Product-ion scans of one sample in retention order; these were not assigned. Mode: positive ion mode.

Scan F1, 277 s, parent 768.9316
201.162:4
208.061:5
215.174:4
339.269:6
464.282:100
465.284:24
466.280:8
482.289:5
486.267:9
502.231:7
504.270:8
522.288:25
523.294:6
544.273:4

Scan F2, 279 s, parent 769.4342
208.066:4
339.270:4
354.166:3
464.280:100
465.284:31
466.281:9
482.292:9
486.262:12
487.267:4
502.239:6
504.276:13
522.283:30
523.285:6
538.268:4

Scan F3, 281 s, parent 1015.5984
337.250:11
462.265:54
463.269:20
464.280:100
465.285:40
466.285:13
480.277:11
482.289:16
486.267:8
498.286:12
504.277:11
516.294:17
522.282:34
523.288:13

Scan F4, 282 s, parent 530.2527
145.055:100
199.068:20
211.070:29
222.181:69
223.166:24
237.161:19
239.143:26
262.171:21
263.140:49
280.171:73
281.176:21
298.181:23
308.164:86
309.170:25

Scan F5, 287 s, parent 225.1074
104.062:45
107.086:52
138.010:43
141.004:51
142.077:70
151.019:50
170.996:47
190.992:55
195.096:94
207.030:69
208.029:70
209.023:60
210.001:100
210.106:61

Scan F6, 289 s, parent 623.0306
289.942:7
331.951:11
351.955:6
393.971:23
395.969:6
413.979:13
415.972:16
455.987:21
475.991:22
477.990:31
540.005:100
541.012:12
558.018:34
623.032:93

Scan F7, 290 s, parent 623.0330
289.943:5
290.925:5
331.953:12
351.957:10
393.970:21
413.975:12
415.974:15
455.990:17
475.992:18
477.989:36
540.006:100
541.013:11
558.016:28
623.033:91

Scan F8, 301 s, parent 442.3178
119.084:16
123.077:12
137.091:20
144.099:34
175.145:26
185.128:31
186.136:14
193.153:20
203.136:49
221.151:100
222.152:14
239.163:15
263.230:12
323.185:16

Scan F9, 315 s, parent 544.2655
105.069:6
143.072:7
148.123:10
149.110:6
161.132:7
175.143:11
184.073:6
189.161:10
202.159:8
222.072:7
231.174:8
316.160:7
542.246:9
544.267:100

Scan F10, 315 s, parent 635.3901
264.274:7
294.272:9
309.204:7
312.292:9
383.196:7
457.327:17
459.340:34
460.349:12
477.336:8
539.237:8
563.248:7
563.373:53
564.375:15
635.394:100

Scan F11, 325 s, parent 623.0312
289.944:7
331.955:12
351.952:8
393.970:19
413.976:15
415.972:18
455.986:18
457.983:9
475.993:26
477.990:43
540.006:100
541.003:14
558.013:34
623.031:95

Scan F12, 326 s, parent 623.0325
289.946:9
331.952:13
351.959:9
353.956:6
393.971:23
413.979:13
415.973:15
455.986:19
475.991:24
477.990:39
540.007:100
541.011:12
558.017:29
623.032:77

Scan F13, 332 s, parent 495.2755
121.098:17
133.095:17
161.132:14
173.089:18
175.110:18
177.124:31
184.069:100
269.184:14
275.203:13
379.296:20
381.314:31
397.316:15
399.319:26
415.323:13

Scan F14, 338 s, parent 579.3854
109.097:27
141.014:55
201.159:30
203.175:27
213.162:26
215.177:33
255.207:38
257.225:24
283.242:23
365.321:32
367.334:100
368.330:28
383.326:35
385.344:43

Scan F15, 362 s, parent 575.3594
131.032:8
141.014:30
145.093:9
161.097:8
173.090:9
184.073:37
199.147:9
213.124:7
245.224:9
263.231:20
269.185:12
381.313:26
399.322:100
400.329:35

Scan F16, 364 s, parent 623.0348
289.945:9
331.953:15
351.961:10
393.972:22
413.974:15
415.970:12
455.985:18
457.964:8
475.992:25
477.988:42
540.005:95
541.014:12
558.018:27
623.030:100

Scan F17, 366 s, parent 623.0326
184.070:19
289.940:8
331.954:9
351.961:8
393.972:22
413.974:14
415.971:13
455.985:23
475.994:20
477.993:34
540.006:100
541.013:13
558.017:30
623.034:80

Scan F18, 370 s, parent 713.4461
133.089:1
145.099:1
177.007:1
184.070:5
233.196:1
239.149:1
271.153:1
279.240:1
308.967:1
421.237:2
653.280:1
711.479:1
713.445:100

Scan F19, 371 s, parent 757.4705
140.067:2
146.981:2
147.985:2
177.155:2
178.111:3
184.048:2
184.072:5
269.231:2
340.294:2
382.279:2
427.354:2
447.149:2
699.417:2
757.467:100

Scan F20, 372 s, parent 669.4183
155.063:3
156.058:2
170.047:2
184.070:5
290.041:3
341.292:2
342.212:3
349.182:2
365.139:3
437.168:2
509.191:2
613.210:2
622.036:3
669.414:100

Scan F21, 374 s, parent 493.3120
104.101:5
112.079:2
120.079:4
171.065:2
177.043:3
184.071:18
232.083:3
261.200:2
313.263:4
331.260:2
353.287:3
381.175:2
463.262:2
493.311:100

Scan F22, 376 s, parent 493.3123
104.103:4
109.095:1
127.029:1
155.063:2
171.061:4
177.026:2
184.072:11
185.129:1
188.056:1
203.037:1
287.135:1
381.187:2
421.227:1
493.313:100

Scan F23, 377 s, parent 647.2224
149.018:20
184.074:5
203.066:3
205.086:6
245.081:7
277.139:12
299.123:61
300.123:7
335.110:100
336.110:21
337.100:27
338.084:3
338.107:3
341.303:4

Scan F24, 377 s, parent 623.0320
184.069:21
331.946:13
351.964:9
393.971:31
413.975:17
415.955:16
455.985:17
457.984:8
475.997:22
477.982:36
540.006:94
540.991:11
558.013:38
623.032:100

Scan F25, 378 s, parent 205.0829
98.972:3
121.023:38
122.032:3
129.067:4
135.075:3
142.073:3
148.987:10
149.019:100
150.024:14
167.031:4

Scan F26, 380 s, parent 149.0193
111.041:8
121.024:72
122.022:12
149.019:100

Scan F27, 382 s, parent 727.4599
725.451:1
727.460:100

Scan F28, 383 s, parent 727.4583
725.440:1
727.460:100

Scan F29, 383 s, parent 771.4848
771.206:1
771.485:100

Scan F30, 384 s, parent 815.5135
184.068:1
815.511:100

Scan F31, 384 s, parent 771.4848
771.485:100

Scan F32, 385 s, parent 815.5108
184.070:1
815.512:100

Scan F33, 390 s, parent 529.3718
121.060:55
133.081:18
135.078:10
147.077:36
155.006:14
165.088:29
184.066:16
209.111:15
247.203:100
248.211:21
291.230:39
341.257:15
341.304:50
342.308:17

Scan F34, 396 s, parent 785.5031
124.993:1
184.071:15
185.071:1
336.081:1
377.213:1
727.458:1
782.544:1
785.503:100

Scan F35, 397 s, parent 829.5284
137.105:1
146.985:1
184.071:4
341.160:1
355.063:1
369.196:1
399.220:1
410.216:1
503.260:1
699.255:1
741.473:1
771.510:1
825.554:1
829.529:100

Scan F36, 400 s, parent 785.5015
133.078:1
184.070:20
185.045:1
185.071:2
301.146:1
357.230:1
430.078:1
517.290:1
524.306:1
642.292:1
666.471:1
727.420:1
783.394:1
785.503:100

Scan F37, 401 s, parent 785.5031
121.065:2
124.996:1
140.065:1
168.076:1
184.071:29
185.070:2
389.272:1
419.212:1
533.362:1
666.467:1
668.311:1
785.504:100

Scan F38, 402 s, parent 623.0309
184.069:15
331.958:14
351.956:7
353.959:8
393.968:23
413.972:11
415.968:17
455.987:17
475.991:24
477.987:40
540.008:100
541.011:10
558.018:33
623.022:69

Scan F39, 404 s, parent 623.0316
184.070:41
331.945:13
351.960:13
353.956:9
393.968:24
413.978:20
415.968:18
455.987:27
475.991:22
477.986:42
540.006:100
541.007:11
558.019:27
623.032:84

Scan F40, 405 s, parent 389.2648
96.086:6
135.003:4
135.070:4
141.122:4
145.046:5
167.060:5
170.101:4
184.072:14
190.964:5
225.037:11
249.111:7
299.067:4
327.072:5
389.261:100

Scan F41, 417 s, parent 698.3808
104.101:6
124.997:13
134.999:6
138.019:7
184.070:100
185.070:5
191.999:5
341.296:5
342.302:6
407.210:6
517.358:6
551.343:14
552.371:5
698.383:38

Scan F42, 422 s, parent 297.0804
223.022:9
225.040:36
226.048:11
227.033:8
248.991:8
265.015:18
266.997:48
267.994:16
268.964:6
268.995:9
281.055:16
283.028:100
284.026:28
285.019:19

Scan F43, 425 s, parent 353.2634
96.077:12
107.074:5
115.052:4
119.053:6
124.998:22
166.083:4
184.070:100
256.277:4
264.265:63
265.259:7
331.141:4
335.198:5
351.055:6
353.261:10

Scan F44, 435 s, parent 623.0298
331.951:13
353.961:9
393.964:28
413.978:19
415.975:18
455.991:31
457.984:9
475.988:20
477.989:42
478.995:9
540.007:96
541.004:10
558.013:45
623.032:100

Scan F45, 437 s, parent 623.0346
331.950:17
351.957:11
353.956:9
393.969:29
413.980:17
415.974:15
455.983:19
457.977:10
475.992:26
477.992:36
540.004:100
541.006:13
558.018:28
623.034:77

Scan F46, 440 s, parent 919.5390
149.008:5
149.032:5
184.071:11
227.893:4
301.114:6
375.209:8
437.216:5
523.298:4
725.544:10
919.539:100

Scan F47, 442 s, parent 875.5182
149.052:4
184.071:30
185.078:4
247.177:3
396.303:3
448.082:3
859.570:3
871.587:3
875.514:100

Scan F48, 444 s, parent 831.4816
126.001:1
149.053:4
184.070:45
185.083:2
186.073:2
244.113:2
341.203:2
367.276:1
376.232:2
378.286:2
445.082:2
647.527:2
652.608:2
831.485:100

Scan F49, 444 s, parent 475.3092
134.996:5
170.985:5
184.070:23
200.952:8
273.110:5
307.120:7
349.186:5
371.176:6
433.138:8
433.171:9
433.257:100
434.258:32

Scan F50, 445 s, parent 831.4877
149.055:5
184.071:72
185.067:4
200.086:3
226.944:2
297.126:3
299.042:2
341.302:3
429.068:2
445.095:3
505.102:2
650.590:3
827.566:2
831.486:100

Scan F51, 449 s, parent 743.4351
147.089:2
149.998:2
150.060:2
184.070:17
239.229:2
313.266:5
548.077:2
599.492:9
600.492:4
603.533:7
604.531:2
741.414:2
741.486:2
743.438:100

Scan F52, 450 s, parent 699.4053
98.984:1
104.096:2
124.997:4
149.023:2
149.053:5
150.058:2
184.070:99
185.078:1
226.954:2
264.265:1
659.298:2
697.398:1
697.444:3
699.407:100

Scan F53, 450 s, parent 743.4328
97.074:4
149.054:5
184.071:29
239.232:5
313.271:8
314.286:7
599.499:5
600.499:4
603.525:7
604.521:6
621.407:4
739.767:4
741.453:4
743.438:100

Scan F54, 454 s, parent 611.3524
159.059:2
203.067:2
231.070:2
327.225:52
328.229:11
373.206:2
485.212:2
521.217:4
525.244:2
575.252:3
608.282:2
608.363:8
609.371:3
611.357:100

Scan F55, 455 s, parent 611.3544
149.020:7
178.989:2
184.102:2
203.066:2
204.076:2
231.064:2
327.226:44
328.183:3
328.232:9
486.230:2
575.258:5
608.365:15
609.373:6
611.358:100

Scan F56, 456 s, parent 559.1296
223.059:2
224.064:2
225.043:3
226.038:2
227.037:2
228.039:1
285.011:1
287.006:2
299.059:2
300.061:2
301.059:4
357.069:4
358.066:1
559.130:100

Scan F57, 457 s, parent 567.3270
158.964:2
172.051:4
184.073:2
187.026:3
215.061:3
231.000:2
247.232:4
310.312:2
322.102:2
441.190:3
481.217:2
564.123:5
565.363:5
567.330:100

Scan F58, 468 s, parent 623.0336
291.930:10
309.945:9
331.953:12
351.959:10
393.970:17
413.978:13
415.977:20
455.982:22
475.991:23
477.985:32
540.003:100
540.998:11
558.018:36
623.031:79

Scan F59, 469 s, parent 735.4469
163.993:7
184.033:5
184.065:100
185.049:6
185.074:11
197.102:4
200.957:7
244.222:5
327.220:4
354.879:4
507.146:4
575.498:5
695.450:4
735.440:46

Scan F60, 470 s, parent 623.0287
289.942:11
331.952:13
351.954:11
393.969:19
413.973:17
415.976:17
455.988:31
475.989:21
477.990:37
539.925:11
540.005:86
541.006:11
558.009:37
623.034:100

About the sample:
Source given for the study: animalia
Acquired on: maXis
Preparation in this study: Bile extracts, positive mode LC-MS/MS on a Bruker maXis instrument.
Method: positive mode LC-MS/MS, maXis
Material: bile
Dataset: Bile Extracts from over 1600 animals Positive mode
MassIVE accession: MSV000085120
